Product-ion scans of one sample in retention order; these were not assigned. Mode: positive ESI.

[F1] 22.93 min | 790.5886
productMz: [790.583,776.535,776.402,775.572,775.373,774.586,773.562,762.206,529.325,471.287,465.341,441.274,409.309,407.310,384.201,349.255,117.087,115.073]
int: [100.0,5.0,5.1,12.2,16.5,7.7,21.1,5.1,5.0,5.9,9.4,7.1,6.4,8.5,4.9,9.0,5.4,5.8]

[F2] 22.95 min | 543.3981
productMz: [541.314,540.417,511.301,510.149,488.443,426.115,371.250,327.189,321.104,312.308,311.314,293.064,292.051,290.303,275.059,133.080,111.117,99.082]
int: [58.7,46.9,32.9,30.1,39.9,100.0,49.0,35.0,38.5,31.5,33.6,39.9,64.4,34.3,34.3,49.7,31.5,39.9]

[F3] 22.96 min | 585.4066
productMz: [562.239,533.405,450.269,318.751,316.116,311.309,309.204,308.257,307.261,283.174,272.012,265.175,154.085,133.092,121.099,117.088,95.078,93.062]
int: [8.8,9.4,9.4,9.2,10.0,9.1,10.9,37.6,100.0,12.3,9.1,17.2,8.6,9.4,10.4,14.6,21.4,14.3]

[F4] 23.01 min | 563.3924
productMz: [561.324,560.397,544.172,531.415,441.259,430.286,429.293,368.079,365.318,355.301,353.228,309.280,309.142,308.262,307.260,265.169,134.091,131.061]
int: [9.3,10.1,14.3,6.9,8.3,8.3,22.8,6.8,6.6,6.2,10.5,9.8,6.9,14.7,100.0,9.8,7.1,8.3]

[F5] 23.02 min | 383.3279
productMz: [381.195,368.137,351.129,346.268,335.222,324.332,322.385,303.244,283.237,277.254,271.211,267.067,132.042,119.084,107.084,105.068,93.065,81.065]
int: [28.4,100.0,36.5,30.8,19.0,39.8,18.5,19.0,19.9,18.0,19.4,36.5,20.8,19.9,29.9,60.6,25.6,19.9]

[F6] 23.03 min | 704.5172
productMz: [702.244,701.561,690.203,689.471,688.496,687.505,563.492,561.591,547.326,510.099,503.294,475.806,397.228,393.223,385.263,383.336,368.079,363.107]
int: [36.1,46.2,47.6,46.9,92.5,100.0,42.2,38.1,51.0,42.9,36.1,37.4,38.8,49.0,36.7,47.6,40.1,55.1]

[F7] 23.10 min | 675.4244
productMz: [673.391,672.459,658.511,657.378,605.844,455.120,427.239,367.183,309.205,307.253,295.082,271.026,270.033,130.046,121.098,106.079,105.067,61.895]
int: [9.9,6.7,4.9,9.5,6.6,5.2,8.0,5.5,10.7,6.1,4.8,4.9,11.8,5.0,5.1,8.9,100.0,4.8]

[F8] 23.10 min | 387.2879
productMz: [372.292,371.285,370.145,369.145,368.155,355.248,352.126,351.119,342.087,337.255,324.319,305.246,287.199,285.075,268.074,183.985,120.088,105.067]
int: [12.6,26.4,9.6,24.4,10.1,15.4,24.7,100.0,7.7,9.6,17.9,15.1,8.6,29.4,13.1,8.3,8.9,12.5]

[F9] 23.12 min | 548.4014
productMz: [548.398,546.278,545.367,531.236,507.174,413.271,399.367,355.285,349.110,335.093,297.070,291.247,285.224,274.083,269.249,138.129,135.114,111.072]
int: [100.0,3.2,2.3,3.3,2.1,2.9,2.0,2.0,2.1,2.6,2.4,3.0,2.7,1.8,2.1,1.7,2.0,1.7]

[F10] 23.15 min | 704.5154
productMz: [704.512,689.483,688.490,687.487,599.407,547.342,441.280,407.107,397.232,361.284,354.232,353.209,317.260,309.199,301.048,273.237,265.161,133.085]
int: [100.0,3.4,13.6,35.1,1.7,3.6,2.3,1.5,2.1,1.7,1.5,1.5,1.4,1.7,1.5,2.4,1.6,1.4]

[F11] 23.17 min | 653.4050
productMz: [636.346,596.183,593.365,549.309,437.161,373.201,371.220,361.257,353.246,339.190,338.104,291.237,131.072,130.053,106.068,105.069,103.047,95.093]
int: [7.8,6.4,7.8,9.0,7.6,10.2,6.4,9.4,6.6,7.6,8.1,6.9,6.2,9.4,16.5,100.0,17.4,6.2]

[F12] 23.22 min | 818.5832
productMz: [593.512,591.158,587.137,561.155,548.199,530.322,529.113,457.080,455.327,455.231,432.317,424.121,419.281,353.236,348.262,342.069,313.134,307.267]
int: [51.8,49.4,63.9,62.6,100.0,65.0,67.4,51.8,54.2,75.9,48.2,67.4,49.4,54.2,48.2,59.0,55.4,49.4]

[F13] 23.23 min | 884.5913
productMz: [878.839,867.604,855.500,781.676,639.151,624.276,597.181,596.362,590.241,571.194,560.289,524.341,508.134,505.268,495.329,420.187,362.207,104.104]
int: [67.8,100.0,71.2,67.8,69.5,69.5,64.4,62.7,62.7,59.3,64.4,81.3,64.4,67.8,61.0,57.6,62.7,66.1]

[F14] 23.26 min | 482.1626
productMz: [482.156,465.147,464.307,464.144,446.144,431.106,430.171,421.114,420.122,406.104,403.298,402.116,360.098,290.078,267.092,266.078,121.101,106.060]
int: [100.0,2.9,2.7,31.6,2.5,4.0,2.1,5.0,14.3,3.3,2.1,2.8,2.1,2.4,2.5,10.2,2.2,2.4]

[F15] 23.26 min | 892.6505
productMz: [878.543,745.478,702.935,677.427,626.483,613.287,605.126,603.446,495.248,486.313,458.336,423.293,421.356,413.140,398.234,345.171,283.074,281.076]
int: [49.4,44.7,44.7,72.9,51.8,44.7,67.0,57.7,50.6,45.9,65.9,47.1,62.4,100.0,45.9,47.1,52.9,51.8]

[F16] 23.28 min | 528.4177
productMz: [526.133,525.355,513.210,512.396,511.376,508.375,494.809,469.781,468.321,435.356,395.272,372.246,371.220,341.206,291.232,283.171,117.063,105.066]
int: [41.8,55.7,60.7,78.7,95.9,54.9,45.1,41.8,50.0,57.4,46.7,67.2,49.2,41.8,49.2,100.0,50.0,44.3]

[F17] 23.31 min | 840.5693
productMz: [840.558,625.146,533.131,526.313,523.343,501.804,501.123,449.329,393.252,331.219,325.080,314.270,292.046,291.211,253.193,121.083,103.047,91.056]
int: [100.0,29.6,25.7,27.6,25.0,25.7,27.6,25.7,27.0,26.3,40.1,32.2,32.9,26.3,29.0,25.7,27.6,28.3]

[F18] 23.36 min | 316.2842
productMz: [316.287,314.377,306.740,298.263,285.106,283.040,256.232,255.235,146.098,133.058,121.122,121.043,119.069,109.103,107.094,106.084,104.023,95.094]
int: [40.9,3.2,3.3,10.4,2.6,3.7,2.5,21.5,2.6,5.6,4.4,3.3,4.0,8.1,5.4,100.0,2.6,3.0]

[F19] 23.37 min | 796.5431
productMz: [796.542,780.512,779.500,577.224,557.364,541.127,540.327,415.096,409.282,382.043,359.186,351.284,328.200,278.215,277.221,136.079,134.122,119.048]
int: [100.0,12.9,17.5,3.4,4.9,3.5,3.5,3.6,4.1,4.5,3.7,5.1,3.6,6.9,6.1,3.4,3.5,5.1]

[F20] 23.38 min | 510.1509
productMz: [510.150,508.170,494.129,493.151,492.143,468.141,464.786,451.128,450.117,435.111,434.109,429.317,310.079,278.087,237.849,201.048,173.056,103.047]
int: [53.3,4.6,5.8,23.8,100.0,9.9,3.6,7.6,10.8,5.4,4.6,4.8,6.4,4.4,3.7,5.0,8.3,4.2]

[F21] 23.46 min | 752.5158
productMz: [752.514,750.530,750.234,736.493,735.856,735.484,729.633,623.338,497.330,470.062,411.254,321.248,319.219,309.204,277.205,271.164,121.063,103.068]
int: [100.0,1.9,1.6,11.6,1.4,18.6,1.2,1.3,1.8,1.7,1.8,1.8,2.6,1.3,4.8,1.3,1.4,1.2]

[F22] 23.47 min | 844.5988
productMz: [844.593,828.582,810.738,810.562,785.358,650.480,628.422,537.117,474.220,444.273,443.262,441.274,427.279,352.296,307.256,270.024,133.078,111.111]
int: [31.8,19.4,13.4,24.4,16.7,14.7,13.4,14.1,13.7,26.8,61.9,17.4,35.8,15.4,100.0,15.1,13.7,13.4]

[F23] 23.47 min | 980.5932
productMz: [966.230,847.569,747.185,581.429,577.315,507.277,450.108,434.151,407.145,382.121,359.275,297.030,288.080,154.137,150.100,130.077,106.069,105.072]
int: [55.7,55.7,55.7,62.0,58.2,62.0,67.1,65.8,55.7,62.0,57.0,58.2,59.5,57.0,77.2,55.7,100.0,64.5]

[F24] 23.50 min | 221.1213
productMz: [179.107,161.070,159.079,146.062,137.080,135.076,132.051,131.044,121.065,119.074,118.071,116.057,115.054,109.060,105.065,103.048,93.082,91.046]
int: [68.0,32.0,26.2,23.8,23.8,32.0,33.6,100.0,80.3,28.7,34.4,32.0,41.8,33.6,62.3,39.4,22.1,76.2]

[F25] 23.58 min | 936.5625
productMz: [873.996,809.534,692.106,666.380,561.309,533.237,521.201,507.308,475.255,462.143,440.370,427.266,395.017,365.095,355.066,345.130,265.247,106.071]
int: [44.8,53.1,39.6,45.8,42.7,39.6,47.9,41.7,47.9,44.8,44.8,72.9,38.5,44.8,42.7,46.9,38.5,100.0]

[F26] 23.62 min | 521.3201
productMz: [519.339,483.309,477.136,404.119,373.221,313.177,297.152,289.087,288.081,270.079,269.169,149.138,133.085,121.067,107.050,106.071,105.068,103.056]
int: [3.5,3.4,2.7,4.0,3.1,2.6,2.8,2.3,8.1,8.1,2.9,3.0,2.7,5.8,3.2,10.1,100.0,4.2]

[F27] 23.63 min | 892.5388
productMz: [809.540,759.435,653.014,638.711,570.158,505.302,503.247,502.301,430.328,421.173,418.097,358.212,351.187,316.123,307.298,297.086,261.081,103.052]
int: [71.6,58.0,50.6,49.4,64.2,55.6,59.3,54.3,51.9,51.9,50.6,61.7,60.5,100.0,59.3,49.4,50.6,48.1]

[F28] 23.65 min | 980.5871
productMz: [965.589,964.576,963.586,897.583,702.262,625.457,490.139,422.334,418.237,329.204,311.152,133.135,132.089,121.062,107.071,106.070,105.069,101.029]
int: [9.5,24.3,13.8,13.8,10.3,9.1,9.3,9.1,9.1,9.1,9.5,9.1,13.4,18.5,9.1,12.6,100.0,10.3]

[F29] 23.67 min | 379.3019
productMz: [377.408,377.219,364.300,363.312,361.324,345.248,343.267,339.192,336.049,335.056,333.198,321.105,301.203,280.111,277.123,173.116,144.046,94.037]
int: [73.1,83.3,52.6,92.3,42.3,56.4,64.1,51.3,37.2,62.8,66.7,42.3,100.0,66.7,47.4,52.6,39.7,55.1]

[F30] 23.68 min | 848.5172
productMz: [833.468,832.471,832.145,815.599,593.319,580.421,577.527,561.296,417.236,371.094,369.055,366.771,310.195,300.260,299.243,135.077,106.080,105.065]
int: [27.3,87.3,21.8,26.8,22.7,21.8,25.5,20.0,24.1,40.0,25.0,23.2,22.3,24.5,23.2,24.5,25.5,100.0]

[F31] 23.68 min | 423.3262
productMz: [405.292,404.153,389.286,388.281,373.266,369.219,355.254,347.738,338.258,309.259,301.134,283.175,279.215,270.299,178.125,117.090,109.127,105.076]
int: [56.1,26.0,100.0,21.9,54.1,28.0,32.1,29.6,25.0,65.3,27.0,31.1,21.9,23.5,26.0,26.0,25.5,28.6]

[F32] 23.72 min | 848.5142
productMz: [833.489,832.494,798.468,603.316,573.282,450.417,445.123,420.270,371.109,350.091,330.185,323.217,299.262,285.063,177.106,106.074,105.065,104.059]
int: [32.9,47.9,28.2,36.5,30.5,29.3,37.7,30.5,32.9,33.5,33.5,26.3,39.5,31.7,28.2,31.7,100.0,32.3]

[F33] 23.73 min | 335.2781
productMz: [333.191,324.893,321.238,319.782,304.867,300.068,298.340,188.931,159.005,133.105,130.032,121.164,121.094,107.038,106.078,105.089,95.072]
int: [43.1,68.6,90.2,29.4,35.3,76.5,9.8,43.1,80.4,96.1,45.1,15.7,58.8,33.3,100.0,56.9,72.6]

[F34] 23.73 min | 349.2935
productMz: [345.229,335.382,331.134,329.270,329.150,319.132,317.175,312.097,311.290,309.168,308.203,305.242,300.215,287.059,281.071,151.092,133.083,131.105]
int: [43.3,63.3,73.3,71.7,40.0,66.7,70.0,66.7,45.0,55.0,40.0,75.0,76.6,63.3,71.7,45.0,100.0,76.6]

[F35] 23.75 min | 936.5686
productMz: [920.524,786.594,714.194,656.264,650.237,506.299,504.352,495.235,486.123,418.651,374.225,358.099,355.310,297.078,225.127,133.084,106.088,105.065]
int: [25.1,25.1,20.5,23.3,22.4,21.0,24.2,21.9,20.1,22.8,27.9,21.0,25.6,19.2,19.2,40.2,42.0,100.0]

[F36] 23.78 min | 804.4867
productMz: [804.493,789.455,788.468,787.475,772.478,559.305,549.300,485.283,353.285,317.131,297.180,270.104,149.115,147.079,121.063,106.077,105.068,93.000]
int: [100.0,11.6,36.1,17.1,7.8,6.4,6.1,6.1,6.2,6.8,7.3,6.5,6.0,8.8,14.3,9.7,49.2,6.1]

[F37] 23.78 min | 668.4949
productMz: [668.493,666.227,652.449,651.456,635.465,634.465,633.454,439.339,372.220,371.230,325.279,309.279,308.268,307.260,285.074,141.106,121.093,95.085]
int: [29.6,3.5,6.1,6.5,4.9,18.2,54.1,4.7,4.2,21.9,8.7,4.8,25.9,100.0,3.1,3.4,4.4,6.0]

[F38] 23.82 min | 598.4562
productMz: [598.449,583.132,582.416,582.149,581.418,558.069,485.339,461.186,456.148,415.236,357.262,331.242,317.094,315.232,281.172,202.916,157.127,139.123]
int: [100.0,13.2,12.7,14.2,64.8,16.0,12.7,14.5,13.2,15.2,12.7,23.3,22.2,14.7,17.8,13.2,19.1,12.4]

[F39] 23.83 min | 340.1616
productMz: [340.159,338.228,338.098,322.273,312.042,310.172,304.256,294.163,284.215,282.137,281.150,280.145,266.109,264.261,262.261,262.125,140.051,96.077]
int: [29.6,8.8,6.7,5.6,5.1,7.6,4.9,4.6,4.9,10.7,14.3,100.0,6.2,4.7,10.1,5.7,5.4,5.4]

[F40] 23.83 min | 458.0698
productMz: [458.068,455.478,455.289,441.300,441.051,440.053,412.066,399.066,386.059,384.065,379.084,369.044,366.088,340.064,338.060,322.265,105.068,91.050]
int: [100.0,6.5,5.3,5.9,11.3,32.9,12.8,5.0,5.1,18.0,9.3,7.0,7.6,5.2,5.9,5.1,10.9,5.3]

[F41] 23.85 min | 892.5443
productMz: [877.508,876.513,641.186,614.244,603.546,557.081,402.219,371.094,357.213,343.243,327.195,293.282,275.067,133.101,106.070,105.069,103.053,62.971]
int: [18.8,30.3,14.8,15.5,21.3,20.9,15.5,29.6,17.3,17.0,15.9,17.7,20.2,16.6,14.4,100.0,17.3,14.4]

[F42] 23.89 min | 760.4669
productMz: [757.579,757.322,744.441,743.441,639.404,634.472,423.311,390.156,373.213,371.120,353.065,328.188,308.925,307.262,270.027,133.094,106.068,105.067]
int: [9.9,7.3,30.3,83.0,10.8,7.1,9.4,7.1,7.6,8.3,7.1,7.8,7.1,24.1,9.0,9.4,9.1,100.0]

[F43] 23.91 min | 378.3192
productMz: [376.305,376.136,364.098,361.272,359.224,357.036,344.218,336.124,319.223,302.944,291.184,287.208,280.205,146.125,145.121,129.070,127.110,107.049]
int: [17.6,20.7,14.1,19.9,42.2,14.8,24.6,16.4,15.6,16.4,21.5,16.0,12.9,34.8,100.0,13.7,19.1,16.8]

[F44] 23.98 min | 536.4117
productMz: [534.384,534.201,517.360,502.366,501.384,325.274,322.228,309.262,308.265,307.261,297.172,263.235,125.124,119.079,109.107,107.081,105.065,95.085]
int: [3.7,3.1,4.0,2.5,11.0,6.5,3.0,4.2,20.9,100.0,2.5,7.9,3.0,2.3,3.1,4.1,4.4,2.5]

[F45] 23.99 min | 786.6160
productMz: [783.436,782.397,683.387,586.641,574.732,560.203,507.315,386.180,339.701,338.120,289.193,270.043,185.115,184.079,125.000,110.103,104.101,98.987]
int: [23.3,14.8,18.7,16.9,26.0,13.9,14.5,13.9,17.5,25.7,21.2,17.5,13.9,97.6,100.0,16.6,29.6,24.5]

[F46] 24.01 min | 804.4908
productMz: [804.481,789.460,788.462,787.670,787.464,684.402,595.353,374.217,373.207,356.193,353.199,329.217,163.145,133.083,121.062,107.072,106.069,105.068]
int: [81.0,15.4,36.2,3.9,33.6,12.5,3.9,8.6,4.7,4.9,5.3,4.1,4.5,7.8,4.7,4.4,11.3,100.0]

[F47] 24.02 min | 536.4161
productMz: [534.330,516.331,503.395,502.548,502.376,501.385,415.248,327.272,327.191,326.270,325.269,309.274,308.264,307.261,133.095,119.081,99.045,91.053]
int: [3.5,1.7,1.6,1.7,1.9,6.6,3.7,1.9,3.0,4.6,7.0,3.7,17.6,100.0,2.6,1.6,1.7,2.0]

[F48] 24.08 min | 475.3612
productMz: [473.147,460.168,446.121,417.273,382.260,357.261,340.210,311.226,308.271,307.262,291.192,275.202,274.217,273.141,173.158,134.112,131.083,97.060]
int: [41.1,24.3,26.5,23.2,26.0,24.9,30.3,32.4,27.0,100.0,24.3,35.7,24.3,26.5,31.9,32.4,23.2,48.7]

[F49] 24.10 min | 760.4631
productMz: [760.469,745.439,744.437,743.434,655.368,640.368,639.369,417.244,401.225,373.218,357.195,265.159,133.085,129.066,106.070,105.067,103.051,91.048]
int: [100.0,7.9,20.5,36.8,2.9,7.2,13.3,4.3,2.3,9.1,3.7,2.4,3.7,2.5,7.3,72.2,2.6,2.6]

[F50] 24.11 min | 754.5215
productMz: [752.515,745.435,737.501,736.956,736.517,735.496,694.330,599.811,590.381,494.870,470.392,395.333,353.122,294.292,288.099,149.130,95.075,93.074]
int: [100.0,22.0,45.2,15.5,15.2,21.7,16.7,15.5,22.3,16.7,17.0,16.1,17.9,20.5,22.3,18.2,30.8,15.2]

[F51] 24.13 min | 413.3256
productMz: [411.118,410.415,397.329,395.328,382.095,380.244,341.293,324.304,323.131,321.208,308.266,283.229,171.133,152.817,131.104,111.120,105.047,95.080]
int: [88.1,88.1,88.1,76.3,64.4,76.3,100.0,62.7,89.8,69.5,72.9,72.9,69.5,69.5,69.5,89.8,72.9,71.2]

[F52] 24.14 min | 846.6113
productMz: [833.635,831.837,831.594,831.244,830.567,603.309,541.431,524.391,467.249,445.153,422.232,371.088,357.125,299.253,297.111,117.087,115.084,89.057]
int: [22.6,31.3,100.0,27.2,33.6,32.7,20.7,23.5,21.2,24.4,22.6,35.9,22.1,44.7,20.3,30.4,22.6,20.3]

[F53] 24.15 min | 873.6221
productMz: [859.585,858.615,857.593,823.596,821.584,777.381,585.214,423.190,413.287,412.289,371.094,354.291,337.249,320.243,319.233,283.052,110.053,95.045]
int: [21.1,100.0,98.0,21.1,27.6,24.1,21.1,21.6,81.9,22.6,20.6,24.6,30.7,26.1,23.1,21.1,26.1,24.1]

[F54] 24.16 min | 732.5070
productMz: [732.510,730.378,699.469,660.427,658.452,589.514,487.307,461.305,430.266,419.817,353.207,341.202,293.204,274.189,265.163,133.087,109.096,107.086]
int: [100.0,27.1,22.7,25.3,29.0,36.4,34.6,26.4,29.4,22.7,24.2,32.0,28.6,24.5,36.8,31.2,28.2,35.7]

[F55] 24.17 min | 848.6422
productMz: [848.631,833.592,832.595,603.345,573.415,529.355,495.179,487.307,478.112,477.166,469.283,459.102,372.124,371.093,343.123,303.195,299.249,117.036]
int: [100.0,47.7,73.8,51.4,51.4,38.3,48.6,92.5,43.0,47.7,55.1,38.3,37.4,40.2,50.5,44.8,66.4,37.4]

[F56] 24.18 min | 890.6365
productMz: [888.255,875.712,875.599,869.424,639.453,584.005,550.412,458.257,453.098,440.085,356.084,343.136,323.133,271.017,270.044,266.161,194.134,110.057]
int: [92.8,82.6,92.8,65.2,62.3,91.3,79.7,62.3,82.6,73.9,100.0,69.6,69.6,76.8,66.7,66.7,89.8,69.6]

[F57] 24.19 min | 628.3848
productMz: [628.389,626.415,625.408,625.229,613.468,612.355,611.354,533.149,507.297,502.380,409.333,387.285,373.224,308.259,307.252,283.169,105.067,95.087]
int: [46.2,25.4,28.4,25.4,18.4,31.9,100.0,19.3,55.0,21.1,26.9,16.7,41.8,39.8,34.2,21.4,60.8,28.7]

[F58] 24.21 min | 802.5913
productMz: [787.527,786.551,785.601,743.127,728.273,672.345,635.306,591.524,504.284,422.238,407.336,356.131,271.049,133.090,117.085,111.116,97.084,95.080]
int: [29.7,100.0,33.7,24.4,27.3,28.5,32.6,26.2,27.3,26.8,24.4,29.1,29.7,26.8,26.2,44.2,25.0,33.2]

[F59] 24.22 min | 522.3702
productMz: [520.362,520.185,481.330,404.145,344.068,343.126,339.276,335.079,327.181,300.088,295.222,289.090,288.195,288.083,271.071,270.075,136.064,103.049]
int: [21.5,74.5,25.8,43.1,24.6,15.3,15.6,17.8,15.9,18.1,17.3,22.1,15.3,100.0,28.6,58.3,15.0,21.5]

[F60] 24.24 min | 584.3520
productMz: [582.373,581.372,569.367,568.347,567.335,502.377,501.373,464.282,463.279,435.204,373.219,360.201,359.208,343.119,338.132,309.270,105.065,103.051]
int: [25.3,16.4,19.2,21.4,23.4,27.0,30.4,22.6,81.3,20.1,18.7,19.2,64.9,20.6,24.0,15.6,100.0,39.3]

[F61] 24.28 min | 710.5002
productMz: [708.494,692.463,691.460,537.488,485.291,421.240,399.248,397.235,381.332,337.302,318.198,316.113,307.259,293.279,275.269,265.167,133.081,95.081]
int: [100.0,18.9,22.9,8.3,9.0,11.7,9.1,9.3,8.7,7.3,7.3,11.9,8.2,7.9,11.2,9.2,7.7,8.6]

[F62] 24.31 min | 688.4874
productMz: [686.474,671.004,617.364,551.510,546.849,445.242,421.231,420.324,381.328,376.294,353.770,353.215,337.308,295.684,293.263,143.100,133.080,109.102]
int: [29.7,32.1,33.5,100.0,40.7,27.8,41.6,31.1,27.8,49.3,30.6,34.0,37.8,40.2,37.8,28.7,32.5,36.4]

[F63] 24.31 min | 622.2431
productMz: [620.477,603.404,546.408,545.402,423.195,411.363,384.235,341.242,321.232,308.272,307.266,293.282,255.249,201.052,173.066,109.105,95.084,91.047]
int: [31.8,42.5,26.9,35.5,31.5,20.5,18.7,20.2,26.3,27.5,100.0,19.0,19.6,24.8,48.6,24.2,28.1,21.4]

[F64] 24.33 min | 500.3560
productMz: [498.330,481.363,455.111,406.264,381.187,365.241,355.261,322.180,293.202,271.063,126.152,117.089,112.119,110.104,108.047,107.058,103.034,101.067]
int: [45.0,35.1,51.1,36.6,35.9,41.2,36.6,37.4,51.9,36.6,40.5,36.6,34.4,64.1,86.3,100.0,37.4,73.3]

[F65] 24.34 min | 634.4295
productMz: [632.436,565.021,510.284,501.184,496.370,479.273,454.393,442.904,425.111,397.256,355.381,317.253,291.232,277.086,273.719,266.138,155.071,133.081]
int: [100.0,35.9,44.4,65.5,35.9,41.5,42.3,47.9,36.6,60.6,37.3,37.3,69.0,42.3,36.6,37.3,38.7,36.6]

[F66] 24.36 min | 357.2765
productMz: [357.279,355.277,342.061,339.236,323.185,321.222,315.210,277.214,276.183,267.141,259.210,149.134,133.115,132.085,131.083,115.065,107.095,105.036]
int: [100.0,34.8,8.7,11.4,11.2,10.4,9.0,10.7,8.2,8.7,8.2,12.4,10.7,10.4,9.5,9.2,15.9,22.1]

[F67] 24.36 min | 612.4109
productMz: [610.470,610.344,609.379,608.410,578.407,455.201,415.257,366.137,365.237,343.156,335.258,317.237,291.227,283.171,279.153,147.168,101.058,97.099]
int: [58.3,65.6,54.2,57.3,62.5,60.4,55.2,53.1,64.6,60.4,92.7,76.0,100.0,81.2,63.5,63.5,52.1,57.3]

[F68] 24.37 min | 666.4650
productMz: [666.462,664.463,648.943,648.436,647.431,617.356,608.386,535.301,484.409,384.128,381.336,307.274,281.178,277.094,133.084,109.102,107.070,95.078]
int: [31.8,100.0,16.0,60.4,51.4,14.4,12.8,15.7,12.7,13.3,12.5,19.9,11.9,11.4,11.1,11.5,16.8,15.7]

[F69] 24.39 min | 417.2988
productMz: [415.318,365.290,357.270,346.224,321.257,303.090,302.108,277.210,275.197,271.090,136.081,135.080,121.093,117.064,109.109,107.092,105.082,91.046]
int: [58.1,59.4,76.9,25.6,49.4,30.0,100.0,31.9,28.8,25.6,30.6,26.2,55.6,32.5,33.7,30.0,45.6,30.6]

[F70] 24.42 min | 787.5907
productMz: [787.602,772.558,749.192,682.539,617.513,613.161,518.058,505.354,482.199,435.112,429.341,279.225,184.076,130.044,126.129,124.999,104.102,98.980]
int: [100.0,1.3,1.5,1.5,1.4,1.3,1.2,1.3,1.3,1.3,1.4,1.3,4.7,1.2,1.3,3.6,1.4,2.7]

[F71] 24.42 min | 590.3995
productMz: [588.315,588.146,575.139,574.331,474.850,474.351,397.147,367.169,353.216,351.115,335.259,327.072,321.084,291.231,291.101,289.245,105.069,103.032]
int: [27.9,27.3,58.2,32.1,27.9,49.1,32.7,29.1,29.7,35.2,27.9,27.9,31.5,100.0,32.7,33.3,57.0,29.7]

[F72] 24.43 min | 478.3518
productMz: [476.395,441.326,436.289,432.302,430.095,423.317,402.237,401.219,353.224,345.199,343.151,299.193,297.290,283.181,279.148,133.085,131.161,121.093]
int: [66.4,34.4,44.5,43.7,37.8,40.3,48.7,100.0,58.8,34.4,44.5,35.3,44.5,34.4,35.3,37.0,46.2,38.6]

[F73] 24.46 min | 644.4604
productMz: [642.475,641.499,591.385,513.306,502.796,422.252,394.090,353.218,338.306,337.303,309.202,301.277,300.191,293.282,275.265,273.239,133.079,109.113]
int: [66.6,54.1,59.7,47.2,43.0,50.7,45.8,82.6,63.2,95.8,72.9,54.1,85.4,82.6,94.4,51.4,100.0,45.1]

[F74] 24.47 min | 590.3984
productMz: [588.512,588.406,521.158,445.263,428.746,351.139,343.121,335.248,332.138,323.173,319.068,317.248,312.211,291.227,283.168,265.158,119.080,108.042]
int: [46.9,44.2,27.1,28.7,27.1,27.6,28.2,40.3,39.2,53.0,38.7,29.8,37.6,100.0,32.6,32.6,30.9,27.1]

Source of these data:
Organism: Bacteria (unidentified marine isolate)
MS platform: micrOTOF-Q II
Medium: A1 liquid medium
Extract: ethyl acetate
Insecticidal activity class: B
Material: bacterial culture extract
Method: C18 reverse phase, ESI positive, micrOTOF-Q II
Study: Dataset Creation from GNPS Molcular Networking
